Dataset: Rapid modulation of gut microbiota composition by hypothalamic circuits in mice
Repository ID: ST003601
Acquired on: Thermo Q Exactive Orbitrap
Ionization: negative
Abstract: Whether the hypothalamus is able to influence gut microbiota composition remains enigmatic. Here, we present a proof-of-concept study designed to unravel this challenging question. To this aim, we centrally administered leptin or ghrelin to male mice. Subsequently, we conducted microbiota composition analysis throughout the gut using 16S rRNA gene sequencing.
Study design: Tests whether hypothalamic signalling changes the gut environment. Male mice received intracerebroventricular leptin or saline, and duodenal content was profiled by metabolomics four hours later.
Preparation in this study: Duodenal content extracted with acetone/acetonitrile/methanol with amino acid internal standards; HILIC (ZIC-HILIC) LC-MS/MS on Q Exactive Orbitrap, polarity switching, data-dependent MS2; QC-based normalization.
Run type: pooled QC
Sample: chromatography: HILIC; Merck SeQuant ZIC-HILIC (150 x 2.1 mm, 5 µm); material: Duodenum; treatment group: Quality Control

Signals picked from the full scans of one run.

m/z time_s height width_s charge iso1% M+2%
91.028 1584 3.5e5 48 - - -
63.993 1584 8.5e4 116 - - -
146.973 1584 8.4e4 238 - - -
98.026 1584 5.4e4 61 - - -
102.021 1584 4.8e4 32 - - -
142.997 1584 4.4e4 26 - - -
136.896 1587 3.4e4 26 - - -
91.028 1593 3.4e5 42 - - -
299.919 1593 4.2e4 119 - - -
157.972 1593 4.0e4 58 - - -
270.935 1593 3.0e4 26 - - -
240.911 1596 1.2e5 231 - - -
187.855 1596 7.3e4 32 - - -
316.910 1596 4.8e4 208 - - -
238.932 1596 4.8e4 148 - - -
187.098 1596 3.9e4 65 - - -
228.065 1596 3.9e4 51 - - -
118.024 1596 3.3e4 48 - - -
159.973 1600 1.1e5 138 - - -
187.853 1600 9.4e4 183 - - -
91.023 1600 6.9e4 35 - - -
236.954 1600 6.4e4 126 - - -
194.083 1600 4.3e4 302 - - -
255.922 1600 3.6e4 45 - - -
191.011 1600 3.4e4 55 - - -
68.996 1603 5.7e5 29 - - -
190.859 1603 2.1e5 299 - - -
91.011 1603 1.2e5 23 - - -
146.962 1603 6.5e4 19 - - -
187.935 1603 6.0e4 209 - - -
265.877 1603 5.6e4 32 - - -
313.098 1603 4.4e4 26 - - -
117.930 1603 4.3e4 74 - - -
136.053 1603 3.4e4 35 - - -
138.861 1603 3.2e4 29 - - -
317.830 1606 1.3e5 115 - - -
313.931 1606 4.5e4 61 - - -
154.997 1606 3.9e4 29 - - -
235.927 1606 3.6e4 26 - - -
150.993 1606 2.5e4 36 - - -
91.027 1609 3.5e5 23 - - -
145.863 1609 5.1e4 144 - - -
183.849 1609 4.8e4 29 - - -
164.833 1609 3.9e4 29 - - -
238.859 1609 3.2e4 42 - - -
183.005 1613 6.3e4 42 - - -
191.862 1613 3.9e4 23 - - -
134.019 1613 3.0e4 26 - - -
174.830 1613 2.3e4 48 - - -
68.996 1616 6.3e5 13 - - -
90.981 1616 2.9e5 16 - - -
164.958 1616 5.3e4 58 - - -
237.950 1616 4.8e4 170 - - -
159.987 1616 2.8e4 23 - - -
182.997 1619 1.8e5 42 - - -
147.964 1619 1.1e5 273 - - -
183.899 1619 4.9e4 103 - - -
247.989 1619 3.5e4 29 - - -
243.010 1619 2.9e4 29 - - -
91.991 1622 5.7e4 55 - - -
401.291 1622 4.0e4 32 - - -
292.896 1622 3.5e4 35 - - -
453.304 1622 3.4e4 29 - - -
146.975 1622 3.1e4 32 - - -
232.925 1622 3.0e4 29 - - -
90.981 1625 3.0e5 23 - - -
61.990 1625 5.4e4 10 - - -
172.959 1629 1.2e5 170 - - -
289.068 1629 4.7e4 48 - - -
175.982 1629 4.3e4 81 - - -
146.961 1632 8.0e4 135 - - -
91.022 1632 6.2e4 70 - - -
390.854 1632 6.0e4 119 - - -
265.911 1632 3.3e4 67 - - -
68.996 1635 6.6e5 19 - - -
187.870 1635 9.1e4 83 - - -
248.887 1635 5.8e4 90 - - -
182.923 1635 3.6e4 55 - - -
376.877 1635 2.8e4 23 - - -
130.088 1638 4.7e4 90 - - -
194.083 1638 4.2e4 77 - - -
284.838 1638 4.1e4 16 - - -
157.972 1638 3.7e4 42 - - -
125.001 1638 2.8e4 26 - - -
374.880 1642 9.3e4 84 - - -
363.835 1642 5.7e4 105 - - -
265.877 1642 4.4e4 32 - - -
160.836 1642 4.0e4 51 - - -
173.058 1642 2.2e4 23 - - -
90.982 1645 2.4e5 13 - - -
177.906 1645 1.6e5 71 - - -
160.880 1645 3.6e4 51 - - -
338.813 1645 3.0e4 19 - - -
68.996 1648 6.7e5 16 - - -
235.954 1648 4.5e5 196 - - -
143.866 1648 2.8e5 186 - - -
316.921 1648 2.3e5 212 - - -
116.930 1648 2.3e5 183 - - -
315.833 1648 1.7e5 112 - - -
186.865 1648 1.7e5 173 - - -
213.884 1648 1.6e5 215 - - -
303.083 1648 1.1e5 170 - - -
265.851 1648 1.1e5 71 - - -
181.948 1648 9.2e4 180 - - -
145.951 1648 8.4e4 308 - - -
220.927 1648 5.3e4 112 - - -
267.847 1648 4.9e4 112 - - -
155.047 1648 3.9e4 38 - - -
293.823 1648 3.5e4 32 - - -
459.857 1648 3.3e4 42 - - -
125.026 1648 2.7e4 29 - - -
182.983 1651 2.8e5 113 - - -
365.832 1651 3.8e4 93 - - -
119.036 1651 3.8e4 67 - - -
319.827 1651 2.3e4 32 - - -
188.862 1654 3.9e5 215 - - -
347.861 1654 8.2e4 154 - - -
139.874 1654 4.8e4 155 - - -
153.901 1654 4.0e4 119 - - -
191.930 1654 3.2e4 39 - - -
133.015 1658 8.6e5 77 - - -
90.981 1658 3.0e5 16 - - -
210.932 1658 1.3e5 192 - - -
149.048 1658 1.1e5 179 - - -
110.026 1658 4.2e4 29 - - -
130.993 1658 3.7e4 19 - - -
208.935 1661 3.2e5 189 - - -
214.892 1661 5.5e4 57 - - -
136.016 1661 4.9e4 48 - - -
325.239 1661 4.3e4 96 - - -
73.030 1661 2.7e4 48 - - -
289.902 1664 1.9e5 157 - - -
126.882 1664 9.3e4 221 - - -
320.842 1664 7.0e4 70 - - -
182.898 1664 7.0e4 80 - - -
322.839 1664 6.2e4 128 - - -
417.873 1664 6.0e4 157 - - -
280.854 1664 4.3e4 64 - - -
178.843 1664 2.3e4 25 - - -
86.000 1667 6.4e5 106 - - -
218.877 1667 2.4e5 173 - - -
467.301 1667 5.9e4 74 - - -
125.874 1667 5.5e4 119 - - -
154.027 1667 3.6e4 29 - - -
251.838 1667 3.4e4 45 - - -
231.944 1670 6.5e5 234 - - -
182.982 1670 3.0e5 80 - - -
170.872 1670 1.8e5 276 - - -
262.883 1670 1.3e5 157 - - -
187.871 1670 8.6e4 61 - - -
305.876 1670 7.8e4 67 - - -
187.942 1670 7.5e4 186 - - -
157.884 1670 7.4e4 257 - - -
349.858 1670 5.9e4 115 - - -
146.029 1670 4.8e4 80 - - -
171.067 1670 3.0e4 54 - - -
148.981 1670 2.5e4 51 - - -
115.041 1674 4.1e4 67 - - -
162.914 1674 3.0e4 41 - - -
264.880 1677 1.1e5 54 - - -
247.988 1677 5.0e4 29 - - -
144.068 1677 4.3e4 67 - - -
181.901 1677 3.5e4 32 - - -
248.960 1677 3.2e4 16 - - -
262.937 1677 3.2e4 42 - - -
179.057 1677 3.1e4 32 - - -
170.055 1677 3.0e4 77 - - -
141.869 1680 4.3e5 311 - - -
182.997 1680 2.4e5 99 - - -
146.047 1680 9.9e4 247 - - -
187.873 1680 6.0e4 57 - - -
246.927 1680 4.7e4 147 - - -
183.849 1680 4.1e4 102 - - -
139.874 1680 3.8e4 38 - - -
255.010 1680 2.9e4 22 - - -
91.027 1683 2.7e5 35 - - -
249.922 1683 8.2e4 131 - - -
401.899 1683 7.7e4 164 - - -
291.899 1683 7.7e4 135 - - -
91.015 1683 7.6e4 64 - - -
102.021 1683 6.2e4 154 - - -
160.836 1683 4.6e4 26 - - -
336.816 1683 3.5e4 112 - - -
400.279 1683 3.4e4 29 - - -
229.088 1683 3.2e4 16 - - -
154.999 1683 2.2e4 26 - - -
73.971 1683 2.1e4 35 - - -
91.991 1686 6.4e4 13 - - -
178.921 1686 6.2e4 222 - - -
209.935 1686 5.3e4 202 - - -
158.011 1686 3.7e4 74 - - -
282.841 1686 3.6e4 102 - - -
295.228 1686 3.4e4 35 - - -
162.057 1686 3.3e4 45 - - -
132.068 1686 3.2e4 26 - - -
293.823 1686 3.0e4 35 - - -
221.843 1690 6.9e4 115 - - -
229.937 1690 4.3e4 238 - - -
188.934 1690 3.2e4 26 - - -
143.036 1690 3.1e4 41 - - -
113.026 1690 3.0e4 19 - - -
299.919 1693 3.7e4 16 - - -
160.916 1693 3.0e4 70 - - -
239.859 1693 2.9e4 32 - - -
253.835 1693 2.5e4 29 - - -
68.995 1696 8.0e5 16 - - -
332.895 1696 1.1e5 154 - - -
219.846 1696 1.1e5 86 - - -
253.827 1696 8.2e4 67 - - -
92.011 1696 7.0e4 45 - - -
284.838 1696 3.4e4 32 - - -
181.038 1696 3.3e4 54 - - -
297.153 1696 2.7e4 16 - - -
182.981 1699 2.4e5 148 - - -
180.901 1699 2.1e5 257 - - -
183.005 1699 1.1e5 38 - - -
205.840 1699 6.5e4 150 - - -
224.828 1699 5.8e4 105 - - -
191.929 1699 4.9e4 29 - - -
183.055 1699 4.7e4 80 - - -
261.813 1699 4.6e4 118 - - -
100.005 1699 3.9e4 29 - - -
204.932 1699 3.7e4 163 - - -
156.068 1699 2.6e4 80 - - -
259.816 1702 3.4e5 118 - - -
172.869 1702 1.2e5 192 - - -
139.016 1702 4.4e4 48 - - -
163.016 1702 3.4e4 29 - - -
232.046 1702 3.4e4 41 - - -
207.837 1706 6.6e4 41 - - -
128.879 1706 6.5e4 196 - - -
237.861 1706 5.9e4 73 - - -
307.873 1706 5.6e4 163 - - -
194.104 1706 5.0e4 144 - - -
202.930 1706 3.7e4 89 - - -
185.896 1706 2.4e4 26 - - -
159.846 1709 8.9e4 137 - - -
258.819 1709 8.3e4 74 - - -
220.873 1709 8.3e4 119 - - -
256.822 1709 8.2e4 109 - - -
235.864 1709 7.2e4 118 - - -
201.803 1709 5.0e4 106 - - -
148.045 1709 4.6e4 154 - - -
188.859 1709 3.4e4 25 - - -
90.982 1712 2.2e5 16 - - -
232.932 1712 8.1e4 80 - - -
135.021 1712 5.0e4 32 - - -
192.034 1712 4.8e4 86 - - -
128.012 1712 2.6e4 29 - - -
158.848 1715 4.6e5 254 - - -
161.844 1715 2.4e5 157 1 15 82
166.834 1715 2.2e5 257 - - -
136.911 1715 8.5e4 154 - - -
187.854 1715 6.1e4 96 - - -
228.903 1715 4.7e4 90 - - -
110.026 1715 4.0e4 48 - - -
185.094 1715 2.9e4 32 - - -
173.083 1715 2.3e4 22 - - -
72.993 1718 7.0e4 109 - - -
171.079 1718 6.2e4 157 - - -
118.024 1718 4.4e4 80 - - -
423.275 1721 4.3e4 48 - - -
219.015 1721 4.0e4 125 - - -
182.982 1725 3.4e5 96 - - -
182.998 1725 2.6e5 86 - - -
228.985 1725 1.8e5 16 - - -
222.830 1725 5.2e4 147 - - -
514.284 1725 4.5e4 77 - - -
194.083 1725 4.1e4 67 - - -
289.068 1725 3.5e4 35 - - -
91.028 1728 2.7e5 42 - - -
90.980 1728 1.7e5 16 - - -
183.056 1728 7.0e4 45 - - -
224.042 1728 3.4e4 19 - - -
138.908 1728 3.3e4 70 - - -
143.036 1728 3.3e4 29 - - -
313.099 1728 3.2e4 70 - - -
153.901 1728 3.1e4 45 - - -
279.961 1728 2.9e4 32 - - -
71.014 1731 2.8e5 61 - - -
182.923 1731 4.8e4 73 - - -
238.021 1731 2.7e4 19 - - -
68.996 1734 9.1e5 45 - - -
130.088 1734 2.7e4 26 - - -
154.027 1734 2.4e4 26 - - -
132.869 1737 6.6e5 54 - - -
66.010 1737 3.1e5 106 - - -
229.087 1737 4.7e4 115 - - -
151.016 1737 3.2e4 22 - - -
260.816 1737 3.1e4 35 - - -
173.966 1741 7.7e4 179 - - -
187.873 1741 4.9e4 51 - - -
173.057 1741 3.4e4 112 - - -
141.032 1741 3.0e4 96 - - -
183.005 1744 1.4e5 45 - - -
182.975 1744 6.8e4 42 - - -
253.835 1744 2.5e4 22 - - -
182.997 1747 2.9e5 103 - - -
177.914 1747 3.8e4 93 - - -
120.903 1747 3.3e4 48 - - -
120.929 1747 3.2e4 22 - - -
90.998 1750 1.3e5 35 - - -
92.011 1750 5.7e4 54 - - -
90.989 1750 3.1e4 29 - - -
66.010 1753 3.5e5 38 - - -
146.973 1753 7.7e4 84 - - -
61.990 1753 6.5e4 13 - - -
154.929 1753 3.8e4 48 - - -
155.000 1753 3.4e4 67 - - -
152.000 1753 3.3e4 45 - - -
136.896 1753 2.8e4 38 - - -
154.933 1753 2.5e4 32 - - -
91.001 1757 8.6e5 35 - - -
91.027 1757 2.2e5 13 - - -
132.956 1757 8.7e4 216 - - -
110.977 1757 3.5e4 29 - - -
101.026 1757 2.8e4 45 - - -
112.991 1760 7.0e4 128 - - -
193.855 1760 5.4e4 89 - - -
133.997 1760 2.5e4 32 - - -
183.009 1760 2.2e4 19 - - -
157.052 1763 3.5e4 158 - - -
136.036 1763 2.9e4 38 - - -
119.036 1763 2.8e4 158 - - -
184.985 1763 2.4e4 29 - - -
160.836 1766 4.6e4 42 - - -
94.012 1766 3.4e4 61 - - -
182.983 1769 3.7e5 38 - - -
172.099 1769 3.5e4 29 - - -
363.835 1769 3.4e4 22 - - -
98.026 1769 2.5e4 38 - - -
117.057 1769 2.4e4 48 - - -
187.027 1769 2.1e4 39 - - -
112.983 1773 6.1e4 45 - - -
146.960 1773 6.0e4 29 - - -
293.177 1773 4.0e4 45 - - -
222.903 1773 2.4e4 16 - - -
83.026 1776 3.9e5 153 - - -
216.881 1776 1.5e5 90 - - -
73.030 1776 2.9e4 145 - - -
194.924 1776 2.8e4 48 - - -
176.844 1776 2.6e4 67 - - -
154.000 1776 2.0e4 32 - - -
91.014 1779 6.3e4 32 - - -
119.950 1779 3.8e4 29 - - -
121.953 1779 3.1e4 119 - - -
62.001 1779 2.9e4 202 - - -
112.042 1779 2.8e4 22 - - -
147.971 1779 2.7e4 42 - - -
183.009 1779 2.3e4 38 - - -
120.929 1779 2.2e4 22 - - -
295.228 1779 2.2e4 22 - - -
94.017 1782 2.7e4 29 - - -
70.946 1785 7.6e4 38 - - -
183.055 1789 6.2e4 74 - - -
92.011 1789 4.4e4 42 - - -
200.032 1789 2.4e4 22 - - -
182.981 1792 3.6e5 61 - - -
91.027 1792 1.6e5 32 - - -
73.971 1792 2.9e4 45 - - -
191.108 1792 2.5e4 35 - - -
127.871 1792 2.1e4 19 - - -
127.053 1795 3.0e4 45 - - -
122.977 1795 2.4e4 32 - - -
155.011 1795 2.0e4 29 - - -
211.036 1798 2.4e4 22 - - -
175.003 1798 2.0e4 39 - - -
182.983 1802 3.7e5 29 - - -
91.021 1802 3.7e4 65 - - -
82.972 1805 4.6e5 19 - - -
83.026 1805 4.2e5 13 - - -
140.987 1805 1.0e5 42 - - -
120.022 1805 4.1e4 136 - - -
229.016 1805 2.7e4 26 - - -
115.041 1805 2.4e4 22 - - -
266.150 1805 2.4e4 39 - - -
183.041 1805 1.8e4 39 - - -
112.042 1808 2.7e4 39 - - -
102.021 1811 3.9e4 39 - - -
289.067 1811 2.0e4 26 - - -
62.993 1811 1.9e4 42 - - -
132.993 1814 8.1e5 231 - - -
229.013 1814 5.3e4 91 - - -
267.021 1814 2.9e4 16 - - -
128.995 1814 2.8e4 32 - - -
74.940 1814 2.1e4 62 - - -
174.965 1814 1.9e4 29 - - -
91.028 1818 1.2e5 23 - - -
228.901 1818 4.4e4 78 - - -
200.032 1818 3.2e4 71 - - -
156.032 1818 1.4e4 29 - - -
128.934 1821 8.1e5 937 - - -
134.977 1821 3.8e4 123 - - -
123.936 1821 3.2e4 42 - - -
91.007 1824 6.5e5 55 - - -
83.026 1824 4.4e5 42 - - -
182.971 1824 3.7e4 52 - - -
253.835 1824 3.3e4 20 - - -
146.948 1824 3.1e4 42 - - -
143.036 1824 2.9e4 20 - - -
